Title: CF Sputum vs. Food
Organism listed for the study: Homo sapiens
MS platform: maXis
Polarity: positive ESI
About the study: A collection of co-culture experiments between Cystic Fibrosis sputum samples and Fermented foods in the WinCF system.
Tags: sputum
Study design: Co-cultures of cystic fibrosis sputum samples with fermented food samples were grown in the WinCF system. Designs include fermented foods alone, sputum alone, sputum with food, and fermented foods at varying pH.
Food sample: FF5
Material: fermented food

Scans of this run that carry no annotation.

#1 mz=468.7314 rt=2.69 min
m/z | 104.053 | 112.086 | 115.090 | 127.085 | 136.058 | 144.079 | 147.063 | 172.074 | 172.113 | 185.088 | 187.112 | 189.086 | 190.083 | 197.107 | 211.110 | 214.125 | 217.087 | 241.131 | 249.119 | 252.147 | 268.140 | 286.140 | 290.149 | 294.111 | 301.141 | 326.163 | 346.184 | 357.173 | 363.691 | 374.688 | 375.191 | 376.891 | 384.192 | 429.199 | 452.171 | 456.259
Intensity | 373 | 335 | 335 | 405 | 356 | 497 | 356 | 545 | 389 | 340 | 729 | 999 | 400 | 610 | 378 | 788 | 410 | 654 | 519 | 378 | 497 | 702 | 362 | 362 | 389 | 729 | 367 | 335 | 410 | 697 | 346 | 373 | 378 | 340 | 362 | 367

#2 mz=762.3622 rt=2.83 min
m/z | 86.098 | 133.061 | 138.056 | 143.122 | 157.096 | 185.061 | 187.111 | 191.822 | 193.096 | 214.118 | 216.097 | 234.111 | 285.200 | 299.210 | 304.122 | 316.198 | 327.204 | 369.225 | 402.188 | 414.232 | 418.154 | 419.157 | 420.149 | 436.167 | 502.305 | 529.263 | 531.254 | 602.310 | 606.281 | 613.308 | 630.308 | 633.781 | 728.335 | 744.356 | 746.328 | 762.359
Intensity | 186 | 137 | 155 | 204 | 175 | 128 | 145 | 109 | 106 | 232 | 119 | 245 | 112 | 536 | 128 | 106 | 344 | 110 | 107 | 136 | 184 | 125 | 128 | 421 | 124 | 151 | 110 | 195 | 165 | 158 | 370 | 116 | 109 | 119 | 116 | 999

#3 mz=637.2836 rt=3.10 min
m/z | 45.042 | 91.051 | 101.026 | 107.047 | 116.069 | 129.107 | 155.082 | 157.117 | 166.091 | 175.117 | 183.151 | 185.094 | 202.087 | 203.064 | 203.111 | 229.120 | 239.098 | 242.112 | 252.801 | 254.086 | 265.135 | 288.169 | 295.138 | 296.122 | 302.099 | 317.125 | 340.196 | 344.064 | 360.185 | 374.128 | 389.185 | 407.193 | 408.193 | 412.150 | 437.232 | 459.209
Intensity | 102 | 100 | 102 | 96 | 114 | 97 | 398 | 118 | 118 | 114 | 100 | 128 | 97 | 97 | 211 | 138 | 97 | 373 | 109 | 100 | 115 | 111 | 129 | 103 | 111 | 96 | 97 | 109 | 111 | 97 | 169 | 999 | 310 | 97 | 114 | 115

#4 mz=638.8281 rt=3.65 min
m/z | 136.073 | 145.055 | 174.058 | 185.088 | 187.142 | 193.124 | 203.102 | 215.133 | 225.082 | 228.137 | 261.124 | 302.104 | 335.177 | 338.194 | 354.125 | 355.233 | 371.162 | 393.001 | 406.217 | 424.249 | 438.245 | 445.303 | 445.932 | 453.199 | 456.242 | 467.219 | 479.741 | 497.301 | 500.268 | 501.740 | 504.284 | 505.174 | 548.299 | 562.273 | 578.312 | 629.819
Intensity | 176 | 90 | 94 | 211 | 173 | 90 | 999 | 88 | 97 | 176 | 151 | 94 | 92 | 123 | 91 | 100 | 92 | 122 | 88 | 155 | 101 | 103 | 88 | 117 | 91 | 232 | 88 | 90 | 110 | 92 | 320 | 90 | 92 | 97 | 92 | 90

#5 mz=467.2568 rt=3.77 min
m/z | 82.001 | 101.070 | 120.076 | 128.081 | 151.985 | 187.106 | 188.068 | 197.133 | 200.097 | 204.931 | 205.097 | 208.966 | 211.182 | 212.997 | 221.128 | 226.122 | 232.168 | 241.149 | 253.123 | 275.115 | 280.130 | 287.136 | 306.159 | 309.105 | 309.672 | 312.825 | 329.186 | 335.079 | 341.142 | 353.217 | 371.150 | 436.217 | 442.283 | 446.226 | 448.260 | 459.253
Intensity | 115 | 129 | 193 | 131 | 112 | 999 | 110 | 106 | 106 | 128 | 108 | 124 | 119 | 115 | 159 | 108 | 120 | 112 | 138 | 112 | 108 | 106 | 140 | 113 | 110 | 119 | 126 | 113 | 112 | 110 | 119 | 147 | 113 | 140 | 108 | 126

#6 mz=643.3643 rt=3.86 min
m/z | 85.046 | 86.094 | 101.070 | 115.088 | 119.052 | 128.108 | 128.965 | 139.051 | 173.087 | 173.132 | 185.091 | 211.101 | 213.086 | 214.096 | 215.152 | 229.116 | 232.175 | 246.073 | 280.167 | 286.171 | 287.026 | 298.178 | 300.176 | 326.175 | 327.167 | 330.163 | 369.101 | 385.253 | 423.304 | 426.241 | 437.215 | 443.250 | 468.212 | 494.119 | 526.293 | 616.501
Intensity | 142 | 151 | 136 | 132 | 138 | 134 | 151 | 147 | 142 | 244 | 132 | 136 | 999 | 145 | 136 | 140 | 134 | 138 | 138 | 162 | 155 | 227 | 134 | 221 | 255 | 140 | 147 | 162 | 134 | 196 | 145 | 778 | 136 | 145 | 140 | 134

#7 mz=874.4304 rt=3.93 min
m/z | 135.005 | 137.047 | 159.093 | 187.111 | 255.129 | 269.196 | 300.155 | 315.146 | 316.165 | 357.060 | 390.188 | 413.241 | 428.230 | 475.271 | 485.254 | 528.294 | 541.306 | 560.294 | 561.312 | 561.415 | 565.610 | 570.333 | 581.316 | 598.332 | 613.760 | 666.655 | 688.362 | 695.832 | 711.450 | 727.385 | 728.390 | 744.784 | 761.416 | 858.436 | 872.402 | 874.429
Intensity | 137 | 165 | 273 | 140 | 158 | 151 | 149 | 497 | 149 | 137 | 199 | 408 | 209 | 190 | 236 | 144 | 140 | 257 | 181 | 147 | 151 | 380 | 156 | 275 | 156 | 142 | 160 | 165 | 202 | 154 | 206 | 231 | 149 | 181 | 158 | 999

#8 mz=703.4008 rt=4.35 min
m/z | 100.075 | 115.082 | 120.079 | 130.068 | 164.916 | 183.146 | 185.090 | 198.120 | 213.087 | 229.118 | 230.123 | 233.112 | 237.055 | 265.153 | 300.148 | 326.171 | 327.167 | 327.247 | 353.665 | 397.247 | 400.281 | 411.256 | 412.251 | 415.184 | 425.235 | 426.256 | 430.177 | 439.255 | 482.064 | 510.329 | 535.363 | 538.327 | 539.335 | 545.826 | 568.237 | 703.409
Intensity | 103 | 108 | 349 | 120 | 108 | 180 | 118 | 112 | 470 | 122 | 113 | 232 | 103 | 103 | 118 | 999 | 148 | 193 | 112 | 127 | 107 | 319 | 120 | 132 | 314 | 229 | 113 | 434 | 107 | 147 | 107 | 217 | 188 | 118 | 162 | 270

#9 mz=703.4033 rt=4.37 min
m/z | 98.059 | 102.037 | 114.056 | 115.041 | 136.077 | 183.147 | 212.139 | 213.085 | 231.098 | 244.094 | 253.026 | 257.130 | 300.175 | 309.190 | 326.171 | 327.169 | 328.191 | 347.872 | 412.268 | 425.242 | 425.293 | 435.225 | 439.251 | 440.254 | 510.334 | 511.331 | 516.260 | 536.021 | 538.325 | 539.333 | 542.289 | 590.323 | 601.247 | 686.394 | 700.307 | 703.405
Intensity | 142 | 140 | 128 | 136 | 145 | 146 | 165 | 500 | 189 | 120 | 130 | 124 | 157 | 145 | 999 | 130 | 167 | 130 | 301 | 210 | 124 | 128 | 710 | 279 | 208 | 157 | 132 | 128 | 387 | 161 | 126 | 165 | 124 | 140 | 134 | 429

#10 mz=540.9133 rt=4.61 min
m/z | 148.046 | 153.000 | 154.992 | 210.067 | 211.071 | 226.066 | 239.113 | 243.083 | 247.200 | 267.133 | 274.039 | 279.242 | 286.161 | 292.983 | 298.047 | 298.174 | 300.117 | 303.941 | 306.094 | 335.010 | 352.947 | 354.945 | 355.951 | 370.952 | 379.032 | 380.038 | 381.027 | 381.111 | 382.040 | 384.188 | 401.244 | 427.210 | 497.399 | 538.329 | 538.914 | 540.913
Intensity | 138 | 244 | 131 | 264 | 136 | 140 | 138 | 156 | 158 | 142 | 131 | 149 | 147 | 136 | 140 | 176 | 131 | 129 | 158 | 149 | 639 | 999 | 133 | 172 | 881 | 147 | 615 | 142 | 140 | 129 | 165 | 136 | 133 | 129 | 560 | 656

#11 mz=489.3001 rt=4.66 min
m/z | 102.053 | 116.069 | 121.062 | 149.812 | 160.094 | 207.120 | 227.057 | 239.101 | 247.169 | 271.085 | 271.976 | 277.131 | 285.936 | 291.119 | 297.064 | 307.089 | 310.211 | 328.926 | 342.165 | 351.277 | 353.226 | 376.979 | 379.051 | 397.958 | 405.172 | 414.233 | 415.079 | 435.090 | 451.174 | 458.670 | 470.279 | 472.247 | 472.306 | 473.743 | 487.439 | 489.303
Intensity | 185 | 159 | 197 | 140 | 280 | 322 | 208 | 208 | 182 | 155 | 144 | 174 | 231 | 159 | 148 | 166 | 189 | 144 | 201 | 170 | 197 | 185 | 174 | 204 | 151 | 212 | 144 | 197 | 273 | 144 | 223 | 193 | 151 | 174 | 204 | 999

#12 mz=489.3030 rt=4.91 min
m/z | 95.057 | 107.049 | 135.003 | 140.063 | 142.943 | 149.097 | 157.100 | 175.143 | 210.143 | 227.138 | 235.122 | 239.113 | 251.078 | 261.101 | 262.011 | 277.097 | 279.156 | 288.925 | 303.144 | 312.076 | 319.185 | 319.235 | 328.666 | 329.131 | 334.170 | 352.993 | 410.257 | 413.263 | 414.268 | 415.279 | 425.265 | 436.874 | 470.290 | 486.281 | 487.281 | 489.301
Intensity | 96 | 147 | 96 | 137 | 90 | 115 | 115 | 98 | 168 | 106 | 104 | 111 | 111 | 92 | 88 | 92 | 88 | 115 | 104 | 94 | 94 | 98 | 135 | 121 | 94 | 86 | 100 | 395 | 150 | 137 | 102 | 92 | 371 | 104 | 88 | 999

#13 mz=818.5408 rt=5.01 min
m/z | 133.056 | 147.072 | 167.116 | 195.082 | 197.133 | 213.165 | 309.931 | 314.183 | 318.167 | 352.201 | 353.230 | 355.238 | 375.221 | 412.281 | 413.230 | 422.102 | 431.300 | 432.291 | 435.118 | 448.322 | 466.316 | 488.299 | 489.305 | 505.257 | 506.300 | 524.714 | 556.274 | 558.729 | 560.252 | 631.241 | 674.260 | 698.698 | 732.848 | 746.814 | 761.476 | 775.201
Intensity | 131 | 103 | 119 | 107 | 103 | 100 | 97 | 109 | 102 | 107 | 117 | 159 | 107 | 102 | 92 | 123 | 103 | 105 | 96 | 92 | 105 | 999 | 267 | 94 | 111 | 113 | 107 | 92 | 105 | 105 | 121 | 115 | 97 | 103 | 102 | 96

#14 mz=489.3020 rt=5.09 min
m/z | 81.066 | 120.082 | 135.000 | 147.123 | 173.121 | 189.016 | 199.002 | 202.133 | 208.163 | 220.158 | 246.120 | 249.107 | 263.235 | 265.187 | 279.156 | 291.149 | 298.133 | 318.131 | 319.231 | 324.327 | 337.255 | 338.175 | 341.106 | 355.203 | 363.073 | 395.262 | 395.859 | 413.266 | 414.270 | 415.292 | 452.258 | 454.274 | 470.287 | 470.391 | 487.324 | 489.303
Intensity | 97 | 104 | 87 | 109 | 82 | 80 | 87 | 83 | 85 | 173 | 107 | 85 | 87 | 102 | 95 | 102 | 132 | 88 | 87 | 115 | 82 | 122 | 110 | 80 | 87 | 82 | 90 | 521 | 224 | 115 | 82 | 102 | 455 | 85 | 115 | 999

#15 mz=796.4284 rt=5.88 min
m/z | 109.039 | 129.105 | 136.139 | 164.921 | 170.129 | 263.241 | 278.704 | 281.242 | 282.248 | 288.284 | 289.290 | 298.271 | 299.274 | 303.230 | 304.233 | 320.207 | 321.238 | 357.256 | 379.267 | 395.214 | 403.181 | 403.250 | 417.163 | 418.149 | 419.241 | 419.342 | 420.248 | 423.170 | 433.197 | 453.177 | 481.297 | 495.216 | 535.207 | 549.208 | 559.105 | 575.200
Intensity | 89 | 92 | 120 | 107 | 77 | 140 | 110 | 90 | 99 | 134 | 71 | 81 | 71 | 999 | 224 | 77 | 147 | 80 | 93 | 86 | 98 | 89 | 167 | 83 | 415 | 72 | 93 | 90 | 93 | 83 | 84 | 92 | 86 | 78 | 75 | 75

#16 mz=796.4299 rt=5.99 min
m/z | 148.123 | 169.140 | 199.168 | 263.237 | 289.295 | 298.268 | 299.272 | 303.229 | 304.233 | 305.236 | 321.202 | 321.238 | 337.205 | 401.194 | 416.254 | 417.118 | 417.161 | 423.181 | 435.177 | 454.185 | 507.151
Intensity | 36 | 38 | 35 | 57 | 35 | 43 | 55 | 999 | 265 | 57 | 35 | 81 | 55 | 47 | 30 | 32 | 185 | 49 | 54 | 31 | 35

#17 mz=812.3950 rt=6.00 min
m/z | 138.052 | 139.150 | 184.071 | 184.107 | 185.074 | 211.173 | 221.239 | 245.230 | 281.245 | 282.247 | 298.270 | 299.279 | 303.230 | 304.011 | 304.233 | 306.247 | 319.196 | 321.306 | 322.241 | 323.197 | 335.161 | 337.200 | 338.203 | 359.148 | 401.195 | 417.160 | 418.165 | 419.161 | 431.358 | 434.161 | 435.170 | 436.173 | 437.195 | 453.241 | 537.117 | 599.442
Intensity | 57 | 48 | 91 | 49 | 80 | 52 | 43 | 52 | 74 | 60 | 189 | 63 | 999 | 55 | 214 | 49 | 87 | 49 | 53 | 53 | 67 | 46 | 44 | 55 | 91 | 526 | 115 | 69 | 54 | 43 | 282 | 82 | 252 | 50 | 87 | 74

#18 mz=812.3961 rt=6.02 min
m/z | 131.034 | 184.070 | 186.910 | 198.154 | 233.127 | 235.098 | 245.226 | 261.182 | 263.239 | 282.250 | 299.275 | 303.179 | 303.229 | 303.274 | 304.232 | 316.284 | 321.230 | 337.206 | 372.305 | 395.203 | 403.193 | 417.161 | 418.164 | 423.176 | 435.175 | 436.173 | 437.195 | 439.148 | 457.150 | 476.377 | 531.090 | 537.105 | 623.341 | 697.396 | 698.457 | 719.788
Intensity | 83 | 96 | 95 | 82 | 102 | 83 | 108 | 76 | 89 | 76 | 294 | 103 | 999 | 108 | 374 | 74 | 177 | 136 | 76 | 74 | 127 | 528 | 119 | 76 | 277 | 175 | 475 | 102 | 78 | 81 | 89 | 102 | 79 | 74 | 91 | 81

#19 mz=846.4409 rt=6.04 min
m/z | 64.962 | 104.059 | 119.085 | 120.087 | 129.058 | 135.083 | 136.083 | 174.045 | 184.075 | 220.908 | 281.139 | 284.143 | 303.224 | 304.229 | 307.124 | 361.208 | 380.849 | 383.184 | 415.211 | 416.217 | 416.270 | 417.211 | 423.187 | 437.192 | 437.255 | 440.868 | 443.279 | 454.107 | 479.106 | 543.146 | 565.114 | 566.126 | 567.103 | 609.032 | 648.089 | 755.187
Intensity | 130 | 107 | 750 | 149 | 156 | 274 | 125 | 125 | 221 | 125 | 409 | 132 | 144 | 125 | 114 | 114 | 139 | 132 | 999 | 497 | 132 | 137 | 121 | 883 | 146 | 112 | 128 | 146 | 116 | 121 | 167 | 144 | 123 | 151 | 112 | 121

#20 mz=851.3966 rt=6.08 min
m/z | 97.061 | 119.086 | 135.003 | 135.076 | 147.065 | 215.141 | 262.897 | 265.245 | 277.236 | 281.192 | 303.231 | 329.066 | 393.324 | 397.205 | 399.434 | 415.210 | 416.214 | 417.236 | 423.242 | 434.978 | 435.513 | 436.156 | 437.074 | 437.194 | 438.197 | 439.206 | 471.224 | 494.751 | 536.845 | 576.078 | 581.074 | 597.067 | 716.400 | 756.832 | 808.016 | 849.278
Intensity | 43 | 72 | 34 | 40 | 37 | 33 | 39 | 48 | 37 | 57 | 34 | 38 | 41 | 39 | 32 | 84 | 68 | 46 | 35 | 35 | 46 | 36 | 37 | 999 | 358 | 113 | 34 | 35 | 33 | 36 | 39 | 33 | 37 | 35 | 34 | 38

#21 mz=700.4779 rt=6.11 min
m/z | 88.077 | 137.061 | 157.058 | 171.022 | 205.234 | 242.145 | 253.080 | 268.264 | 269.270 | 278.891 | 280.956 | 285.002 | 286.276 | 287.277 | 288.292 | 289.292 | 295.128 | 303.166 | 323.133 | 337.230 | 338.256 | 349.057 | 353.206 | 379.023 | 383.231 | 388.913 | 388.992 | 413.194 | 432.870 | 437.194 | 438.196 | 453.165 | 478.101 | 585.294 | 609.091 | 618.349
Intensity | 99 | 71 | 73 | 83 | 64 | 84 | 68 | 408 | 61 | 66 | 79 | 79 | 999 | 305 | 131 | 139 | 73 | 59 | 66 | 139 | 66 | 63 | 65 | 65 | 121 | 84 | 74 | 65 | 63 | 138 | 66 | 60 | 66 | 79 | 79 | 61

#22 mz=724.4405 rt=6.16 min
m/z | 135.081 | 162.886 | 164.929 | 177.053 | 185.128 | 199.089 | 199.168 | 250.144 | 300.841 | 307.194 | 308.186 | 312.109 | 312.249 | 313.318 | 320.957 | 327.187 | 344.275 | 349.135 | 350.146 | 359.115 | 389.278 | 401.189 | 414.982 | 423.171 | 436.376 | 437.193 | 437.940 | 438.194 | 439.208 | 440.676 | 444.142 | 453.174 | 535.074 | 552.190 | 554.734 | 586.213
Intensity | 35 | 39 | 30 | 36 | 37 | 38 | 33 | 34 | 36 | 33 | 33 | 37 | 32 | 84 | 30 | 35 | 31 | 38 | 31 | 31 | 31 | 36 | 34 | 40 | 35 | 999 | 34 | 406 | 100 | 31 | 38 | 77 | 36 | 31 | 44 | 39

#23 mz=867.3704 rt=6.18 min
m/z | 437.193 | 453.169 | 454.170 | 455.166 | 456.169
Intensity | 66 | 999 | 227 | 137 | 47

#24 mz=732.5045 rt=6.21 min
m/z | 115.086 | 119.084 | 129.057 | 142.938 | 186.923 | 189.166 | 199.114 | 222.818 | 226.073 | 268.030 | 270.287 | 275.145 | 282.277 | 300.291 | 301.298 | 309.064 | 310.120 | 315.150 | 316.230 | 316.320 | 317.323 | 318.185 | 318.300 | 318.357 | 319.305 | 320.302 | 337.237 | 355.218 | 357.154 | 374.236 | 434.182 | 437.192 | 438.196 | 439.202 | 453.162 | 497.018
Intensity | 43 | 112 | 48 | 46 | 42 | 44 | 49 | 46 | 44 | 45 | 55 | 41 | 42 | 70 | 71 | 41 | 45 | 41 | 44 | 749 | 135 | 42 | 999 | 65 | 244 | 76 | 46 | 42 | 46 | 73 | 51 | 252 | 96 | 72 | 98 | 43

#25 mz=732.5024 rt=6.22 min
m/z | 106.089 | 119.085 | 136.088 | 225.237 | 246.875 | 261.104 | 262.063 | 282.281 | 300.290 | 301.294 | 316.270 | 316.321 | 317.321 | 318.216 | 318.300 | 319.303 | 320.305 | 340.284 | 354.877 | 355.215 | 357.210 | 373.223 | 379.213 | 388.662 | 403.389 | 413.205 | 415.201 | 416.211 | 437.196 | 438.197 | 449.162 | 453.178 | 458.968 | 465.438 | 467.877 | 672.183
Intensity | 56 | 126 | 52 | 61 | 72 | 51 | 63 | 85 | 158 | 55 | 51 | 673 | 204 | 53 | 999 | 331 | 101 | 58 | 66 | 51 | 53 | 136 | 67 | 53 | 60 | 53 | 79 | 57 | 245 | 80 | 58 | 68 | 63 | 59 | 54 | 54

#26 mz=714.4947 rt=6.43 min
m/z | 205.211 | 211.202 | 252.270 | 254.092 | 264.269 | 266.279 | 282.278 | 282.323 | 283.282 | 284.898 | 285.754 | 289.263 | 300.290 | 300.330 | 300.365 | 302.308 | 303.318 | 317.327 | 338.102 | 339.249 | 353.265 | 355.215 | 372.185 | 373.229 | 377.191 | 377.234 | 395.274 | 415.119 | 417.337 | 419.199 | 435.666 | 437.187 | 483.165 | 486.233 | 615.193 | 617.128
Intensity | 70 | 134 | 76 | 71 | 91 | 73 | 999 | 67 | 277 | 70 | 71 | 67 | 307 | 170 | 68 | 71 | 73 | 67 | 87 | 102 | 73 | 87 | 67 | 96 | 68 | 78 | 71 | 70 | 73 | 72 | 78 | 135 | 68 | 68 | 68 | 81

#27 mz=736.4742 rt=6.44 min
m/z | 119.085 | 120.091 | 142.948 | 170.129 | 178.978 | 184.075 | 273.138 | 281.132 | 282.287 | 282.313 | 291.190 | 293.082 | 317.321 | 319.150 | 322.126 | 322.193 | 339.251 | 361.234 | 377.242 | 379.322 | 420.181 | 423.215 | 433.135 | 435.181 | 436.974 | 437.194 | 438.198 | 439.204 | 451.208 | 475.163 | 479.153 | 508.808 | 539.390 | 582.253 | 592.534 | 597.290
Intensity | 68 | 74 | 87 | 77 | 77 | 144 | 85 | 73 | 85 | 81 | 68 | 116 | 99 | 68 | 82 | 70 | 105 | 78 | 77 | 77 | 77 | 165 | 74 | 74 | 77 | 999 | 668 | 75 | 85 | 119 | 85 | 75 | 81 | 70 | 70 | 85

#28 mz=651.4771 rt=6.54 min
m/z | 88.943 | 102.118 | 133.024 | 156.058 | 176.084 | 191.036 | 248.951 | 272.291 | 297.211 | 299.959 | 302.941 | 308.038 | 311.849 | 322.267 | 333.167 | 335.219 | 336.231 | 337.106 | 337.198 | 337.235 | 338.237 | 338.306 | 338.381 | 339.249 | 339.310 | 340.002 | 340.255 | 351.177 | 351.218 | 361.235 | 365.121 | 375.264 | 399.204 | 524.373 | 592.264 | 649.436
Intensity | 42 | 76 | 42 | 41 | 43 | 46 | 43 | 64 | 44 | 43 | 49 | 61 | 43 | 73 | 52 | 76 | 50 | 74 | 69 | 999 | 201 | 222 | 46 | 181 | 43 | 42 | 71 | 54 | 50 | 47 | 43 | 43 | 46 | 59 | 43 | 54

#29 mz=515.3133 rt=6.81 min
m/z | 101.907 | 104.105 | 104.124 | 121.067 | 136.079 | 146.981 | 155.094 | 174.058 | 184.072 | 211.130 | 240.102 | 241.023 | 265.135 | 275.204 | 281.123 | 282.140 | 289.178 | 293.222 | 299.177 | 312.259 | 313.271 | 344.153 | 371.775 | 373.748 | 395.736 | 451.705 | 453.194 | 456.747 | 457.712 | 459.248 | 460.333 | 486.281 | 491.211 | 497.283 | 512.339 | 515.313
Intensity | 69 | 307 | 61 | 49 | 49 | 87 | 53 | 49 | 49 | 89 | 62 | 69 | 49 | 57 | 59 | 51 | 51 | 50 | 52 | 63 | 76 | 65 | 63 | 55 | 56 | 56 | 57 | 65 | 60 | 999 | 53 | 61 | 53 | 58 | 69 | 74

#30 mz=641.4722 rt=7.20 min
m/z | 95.084 | 121.099 | 127.082 | 127.149 | 184.077 | 211.072 | 242.281 | 244.140 | 268.295 | 279.282 | 283.266 | 296.170 | 310.302 | 321.237 | 322.242 | 338.310 | 341.211 | 341.301 | 343.221 | 344.185 | 344.226 | 345.206 | 345.242 | 346.203 | 346.236 | 347.242 | 347.268 | 356.212 | 357.207 | 365.133 | 365.190 | 371.170 | 372.109 | 374.236 | 415.256 | 543.261
Intensity | 57 | 64 | 56 | 66 | 82 | 67 | 57 | 52 | 55 | 63 | 50 | 55 | 62 | 142 | 57 | 68 | 84 | 55 | 999 | 59 | 147 | 54 | 160 | 53 | 77 | 57 | 69 | 80 | 68 | 176 | 64 | 63 | 61 | 100 | 54 | 53

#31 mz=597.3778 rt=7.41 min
m/z | 117.095 | 149.026 | 155.011 | 175.148 | 185.118 | 199.098 | 224.745 | 261.223 | 279.231 | 280.235 | 297.242 | 301.140 | 301.218 | 302.148 | 303.227 | 319.225 | 320.227 | 321.212 | 321.244 | 341.305 | 595.383
Intensity | 38 | 54 | 37 | 36 | 30 | 32 | 37 | 41 | 62 | 47 | 47 | 563 | 32 | 84 | 35 | 999 | 155 | 36 | 66 | 262 | 457

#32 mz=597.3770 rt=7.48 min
m/z | 149.024 | 156.078 | 301.141 | 302.145 | 317.117 | 317.211 | 319.224 | 320.228 | 321.201 | 595.381
Intensity | 32 | 33 | 380 | 79 | 49 | 67 | 999 | 238 | 38 | 285

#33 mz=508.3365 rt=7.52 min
m/z | 77.038 | 98.031 | 104.852 | 114.050 | 115.086 | 127.040 | 136.074 | 140.829 | 156.073 | 170.996 | 184.110 | 186.098 | 196.072 | 206.009 | 217.093 | 245.102 | 255.167 | 257.096 | 275.238 | 276.043 | 281.166 | 301.139 | 303.962 | 309.194 | 310.243 | 337.332 | 345.222 | 367.322 | 368.324 | 375.152 | 386.800 | 394.196 | 459.271 | 464.264 | 468.221 | 508.333
Intensity | 86 | 79 | 73 | 77 | 67 | 83 | 63 | 63 | 62 | 63 | 71 | 72 | 82 | 66 | 92 | 72 | 78 | 72 | 69 | 68 | 82 | 146 | 65 | 64 | 66 | 71 | 69 | 206 | 78 | 67 | 64 | 63 | 64 | 67 | 65 | 999

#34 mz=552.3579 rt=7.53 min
m/z | 97.071 | 121.100 | 126.060 | 133.086 | 142.061 | 149.022 | 159.042 | 159.062 | 177.045 | 184.074 | 186.087 | 187.103 | 191.030 | 193.107 | 212.108 | 214.017 | 248.224 | 258.152 | 264.168 | 267.055 | 268.125 | 269.167 | 270.277 | 277.213 | 286.312 | 291.186 | 319.221 | 323.254 | 323.283 | 403.130 | 455.258 | 465.247 | 470.547 | 531.264 | 550.630 | 552.359
Intensity | 127 | 155 | 161 | 115 | 147 | 129 | 123 | 135 | 115 | 331 | 113 | 111 | 123 | 125 | 131 | 139 | 127 | 123 | 111 | 113 | 109 | 127 | 153 | 210 | 113 | 111 | 129 | 178 | 147 | 113 | 115 | 151 | 131 | 133 | 153 | 999

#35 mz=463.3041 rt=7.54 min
m/z | 98.033 | 111.041 | 112.049 | 116.964 | 127.033 | 135.116 | 139.033 | 141.051 | 142.063 | 148.119 | 157.073 | 163.073 | 170.090 | 178.062 | 184.072 | 190.987 | 193.119 | 199.101 | 215.083 | 229.132 | 233.088 | 244.126 | 270.281 | 285.207 | 293.311 | 317.181 | 333.325 | 337.165 | 338.161 | 353.192 | 362.093 | 377.198 | 382.181 | 460.354 | 461.373 | 463.304
Intensity | 52 | 29 | 27 | 25 | 31 | 32 | 29 | 52 | 39 | 31 | 31 | 25 | 32 | 27 | 25 | 26 | 34 | 25 | 43 | 25 | 28 | 26 | 30 | 26 | 36 | 27 | 29 | 79 | 26 | 30 | 27 | 26 | 25 | 31 | 33 | 999

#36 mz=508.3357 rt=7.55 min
m/z | 89.056 | 97.105 | 109.105 | 112.053 | 133.083 | 145.088 | 170.089 | 171.064 | 181.121 | 185.072 | 186.087 | 196.236 | 209.116 | 211.177 | 219.107 | 227.178 | 228.973 | 231.038 | 231.119 | 243.120 | 273.079 | 284.291 | 335.160 | 336.323 | 337.224 | 338.330 | 367.323 | 368.326 | 368.384 | 369.335 | 370.325 | 381.195 | 385.253 | 401.066 | 447.286 | 508.333
Intensity | 74 | 90 | 120 | 77 | 64 | 76 | 90 | 103 | 72 | 74 | 71 | 67 | 68 | 79 | 76 | 65 | 70 | 68 | 83 | 109 | 67 | 64 | 85 | 77 | 89 | 64 | 357 | 109 | 71 | 64 | 64 | 90 | 64 | 67 | 76 | 999

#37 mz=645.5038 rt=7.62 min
m/z | 89.057 | 127.035 | 169.194 | 170.160 | 208.100 | 243.151 | 288.155 | 319.226 | 323.256 | 331.244 | 335.220 | 337.248 | 341.215 | 343.219 | 345.238 | 346.246 | 347.215 | 347.252 | 348.220 | 348.285 | 349.227 | 349.273 | 349.350 | 351.255 | 351.370 | 361.222 | 365.240 | 372.228 | 375.246 | 385.343 | 389.263 | 396.156 | 415.338 | 419.387 | 546.349 | 645.498
Intensity | 68 | 61 | 54 | 53 | 60 | 60 | 68 | 69 | 55 | 63 | 53 | 52 | 55 | 131 | 999 | 137 | 111 | 315 | 85 | 55 | 58 | 96 | 52 | 52 | 72 | 53 | 53 | 53 | 73 | 53 | 55 | 62 | 63 | 51 | 52 | 85

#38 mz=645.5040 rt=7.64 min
m/z | 89.058 | 105.065 | 115.082 | 124.035 | 133.083 | 141.126 | 177.126 | 184.073 | 209.214 | 234.952 | 258.168 | 258.960 | 265.213 | 265.250 | 268.297 | 305.163 | 307.169 | 309.281 | 323.259 | 324.256 | 327.248 | 343.135 | 343.219 | 345.196 | 345.238 | 346.242 | 347.221 | 347.257 | 348.204 | 349.200 | 349.236 | 349.275 | 364.275 | 375.247 | 376.254 | 559.364
Intensity | 53 | 55 | 57 | 56 | 64 | 53 | 77 | 84 | 55 | 56 | 59 | 57 | 54 | 85 | 65 | 56 | 55 | 59 | 138 | 57 | 76 | 61 | 68 | 85 | 999 | 233 | 200 | 157 | 69 | 67 | 100 | 65 | 55 | 71 | 56 | 58

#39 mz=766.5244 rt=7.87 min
m/z | 51.897 | 113.099 | 154.085 | 163.111 | 179.109 | 184.068 | 196.139 | 239.238 | 277.223 | 313.279 | 320.263 | 465.245 | 466.381 | 467.367 | 469.224 | 471.346 | 507.405 | 508.403 | 541.109 | 570.519 | 571.472 | 589.316 | 589.483 | 590.487 | 591.482 | 607.494 | 608.494 | 623.499 | 624.500 | 625.516 | 625.660 | 626.517 | 627.522 | 630.425 | 648.426 | 749.512
Intensity | 123 | 133 | 123 | 149 | 143 | 225 | 139 | 124 | 277 | 191 | 160 | 134 | 121 | 361 | 131 | 188 | 999 | 408 | 123 | 121 | 148 | 155 | 525 | 374 | 210 | 616 | 220 | 163 | 143 | 383 | 158 | 228 | 131 | 165 | 200 | 148

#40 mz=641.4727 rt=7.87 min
m/z | 95.092 | 103.038 | 119.087 | 120.085 | 161.137 | 178.131 | 185.074 | 208.100 | 282.250 | 293.089 | 299.255 | 299.291 | 300.258 | 301.141 | 309.283 | 311.249 | 313.187 | 313.212 | 314.279 | 321.240 | 322.239 | 327.199 | 327.233 | 341.214 | 341.263 | 341.302 | 343.222 | 344.227 | 345.177 | 345.238 | 347.262 | 349.234 | 350.263 | 500.174 | 517.404 | 529.200
Intensity | 57 | 44 | 116 | 50 | 50 | 52 | 44 | 45 | 48 | 44 | 108 | 54 | 75 | 63 | 56 | 46 | 45 | 44 | 47 | 213 | 100 | 65 | 67 | 80 | 72 | 59 | 999 | 328 | 57 | 185 | 126 | 69 | 54 | 52 | 49 | 49
